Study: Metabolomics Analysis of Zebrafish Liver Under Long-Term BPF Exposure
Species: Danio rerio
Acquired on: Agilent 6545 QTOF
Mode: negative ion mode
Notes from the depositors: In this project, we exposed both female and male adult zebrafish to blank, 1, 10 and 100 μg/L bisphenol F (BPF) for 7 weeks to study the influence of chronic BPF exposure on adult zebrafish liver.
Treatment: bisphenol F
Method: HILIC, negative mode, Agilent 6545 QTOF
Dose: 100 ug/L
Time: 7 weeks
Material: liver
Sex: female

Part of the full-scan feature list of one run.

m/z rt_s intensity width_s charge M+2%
129.0 21 3.9e2 6 - -
95.0 24 3.1e2 7 - -
85.0 25 3.4e2 31 - -
246.0 25 3.1e2 13 - -
129.0 28 3.1e2 9 - -
171.1 38 2.5e2 6 - -
232.9 44 2.4e2 7 - -
258.9 45 3.8e2 14 - -
154.9 46 3.8e2 8 - -
239.1 58 3.6e2 10 - -
780.5 58 3.6e2 4 - -
447.1 59 3.9e2 5 - -
668.3 60 3.8e2 4 - -
300.3 62 2.6e2 6 - -
205.2 63 3.6e2 7 - -
742.5 63 3.5e2 4 - -
784.5 63 2.8e2 4 - -
750.5 63 2.8e2 4 - -
223.0 65 4.0e2 4 - -
838.5 65 3.9e2 12 - -
101.1 67 3.8e2 11 - -
862.5 67 3.1e2 5 - -
155.1 72 3.2e2 9 - -
381.2 74 3.0e2 7 - -
150.0 76 3.0e2 10 - -
147.0 80 3.4e2 9 - -
128.0 82 2.8e2 5 - -
343.1 83 3.1e2 5 - -
284.3 96 3.3e2 5 - -
312.2 101 3.7e2 12 - -
844.6 102 3.4e2 8 - -
198.0 102 3.0e2 10 - -
842.5 102 2.7e2 8 - -
881.5 102 2.6e2 6 - -
117.9 103 3.9e2 12 - -
87.0 103 3.8e2 30 - -
381.2 103 3.5e2 8 - -
834.5 103 3.3e2 8 - -
205.9 103 2.9e2 8 - -
804.6 104 3.6e2 9 - -
848.6 105 3.0e2 5 - -
265.1 105 2.8e2 6 - -
227.1 106 3.8e2 5 - -
883.5 106 3.4e2 10 - -
69.0 106 3.2e2 9 - -
497.2 107 3.4e2 5 - -
99.0 107 2.7e2 7 - -
966.0 108 3.6e2 40 - -
129.1 111 3.3e2 6 - -
560.9 113 2.8e2 13 - -
203.0 115 4.0e2 5 - -
143.0 115 3.5e2 31 - -
256.2 119 3.7e2 17 - -
150.0 123 3.3e2 12 - -
127.0 124 3.4e2 4 - -
539.3 124 2.9e2 11 - -
330.1 125 3.8e2 14 - -
195.9 126 2.9e2 12 - -
672.3 127 3.5e2 8 - -
171.1 129 2.9e2 4 - -
123.9 130 3.1e2 28 - -
238.1 130 2.6e2 7 - -
89.0 131 2.5e2 7 - -
199.2 133 2.4e2 8 - -
129.1 137 3.1e2 9 - -
560.9 139 3.9e2 27 - -
284.3 139 3.7e2 97 - -
89.0 139 2.4e2 6 - -
966.0 141 3.0e2 21 - -
256.2 142 3.6e2 6 - -
235.0 142 2.9e2 7 - -
189.0 143 3.7e2 8 - -
126.9 143 3.6e2 9 - -
273.1 148 3.0e2 6 - -
147.0 148 2.8e2 4 - -
221.1 154 3.5e2 15 - -
357.1 155 3.0e2 8 - -
560.9 160 2.7e2 8 - -
256.2 162 3.0e2 14 - -
259.1 164 3.4e2 8 - -
448.0 170 3.2e2 5 - -
235.0 171 3.6e2 11 - -
256.2 172 3.5e2 10 - -
312.1 172 3.3e2 9 - -
208.9 175 2.8e2 6 - -
171.1 175 2.7e2 10 - -
384.0 176 2.7e2 6 - -
85.0 179 3.0e2 14 - -
180.0 181 3.4e2 15 - -
203.0 181 2.8e2 9 - -
297.2 187 4.0e2 49 - -
400.1 187 3.0e2 7 - -
171.1 188 2.9e2 9 - -
150.0 189 3.2e2 29 - -
204.0 191 4.0e2 18 - -
586.2 191 3.5e2 16 - -
191.0 191 3.5e2 17 - -
279.0 191 3.2e2 5 - -
123.9 191 3.1e2 40 - -
619.2 191 3.0e2 5 - -
421.1 192 3.1e2 6 - -
239.1 192 2.9e2 7 - -
281.0 194 2.8e2 7 - -
966.0 194 2.5e2 10 - -
256.2 199 3.6e2 18 - -
351.0 200 3.5e2 22 - -
171.1 200 2.5e2 8 - -
135.0 202 3.5e2 6 - -
403.9 207 3.7e2 19 - -
87.0 208 3.9e2 32 - -
85.0 211 3.3e2 8 - -
363.1 214 3.2e2 10 - -
85.0 223 2.5e2 5 - -
269.1 224 2.9e2 12 - -
85.0 229 2.9e2 12 - -
184.1 232 2.8e2 7 - -
356.1 234 3.9e2 6 - -
111.0 234 3.8e2 7 - -
105.9 238 2.5e2 8 - -
143.1 241 3.8e2 26 - -
763.5 243 3.2e2 5 - -
125.9 243 2.8e2 10 - -
295.2 244 3.1e2 5 - -
115.1 246 3.6e2 31 - -
87.0 248 3.7e2 13 - -
123.9 250 3.5e2 17 - -
242.1 251 3.4e2 7 - -
101.0 256 3.9e2 138 - -
446.1 258 3.6e2 7 - -
301.0 264 3.1e2 8 - -
311.2 265 2.9e2 5 - -
256.1 267 4.0e2 42 - -
313.1 270 3.4e2 4 - -
306.1 272 3.6e2 4 - -
560.9 272 3.6e2 102 - -
217.1 272 2.7e2 4 - -
115.0 274 3.7e2 9 - -
157.1 274 3.2e2 9 - -
87.0 275 3.1e2 9 - -
169.9 278 3.1e2 6 - -
167.9 278 3.0e2 4 - -
92.0 281 3.6e2 19 - -
236.1 283 3.8e2 8 - -
238.1 288 3.4e2 4 - -
232.9 289 4.0e2 12 - -
165.0 289 3.1e2 7 - -
199.8 290 3.4e2 6 - -
206.0 290 3.4e2 11 - -
248.1 291 3.6e2 8 - -
145.0 292 3.2e2 5 - -
309.0 297 3.0e2 7 - -
157.1 298 3.6e2 20 - -
71.0 303 4.0e2 23 - -
87.0 303 3.3e2 28 - -
143.1 304 3.4e2 32 - -
361.0 306 3.1e2 8 - -
161.0 307 3.7e2 15 - -
140.1 309 3.6e2 30 - -
101.1 309 3.2e2 17 - -
105.9 311 3.4e2 7 - -
92.0 312 2.5e2 9 - -
250.1 314 2.5e2 5 - -
317.0 317 3.8e2 6 - -
387.0 317 2.8e2 5 - -
157.1 319 3.7e2 18 - -
116.0 319 3.1e2 9 - -
137.0 321 3.4e2 7 - -
339.1 325 3.3e2 4 - -
81.0 327 2.6e2 11 - -
143.1 328 3.2e2 13 - -
188.0 329 3.3e2 9 - -
402.0 330 4.0e2 9 - -
87.0 330 3.7e2 13 - -
414.1 330 3.2e2 7 - -
123.9 330 3.1e2 13 - -
85.0 331 3.3e2 9 - -
206.0 337 4.0e2 9 - -
425.1 339 3.7e2 4 - -
173.1 339 3.5e2 10 - -
311.2 340 2.9e2 15 - -
190.0 341 3.8e2 16 - -
130.0 341 2.9e2 9 - -
190.1 343 3.6e2 5 - -
473.2 343 3.6e2 15 - -
157.1 343 2.8e2 11 - -
81.0 343 2.6e2 7 - -
132.1 346 2.4e2 5 - -
227.0 348 4.0e2 15 - -
345.1 348 3.7e2 7 - -
87.0 350 3.3e2 9 - -
293.2 351 3.9e2 21 - -
384.1 351 3.6e2 7 - -
169.1 351 3.5e2 14 - -
141.0 351 2.8e2 7 - -
115.1 353 3.8e2 12 - -
368.1 353 3.6e2 12 - -
105.9 354 3.5e2 20 - -
157.1 354 3.1e2 19 - -
74.0 358 3.6e2 5 - -
630.1 363 3.2e2 5 - -
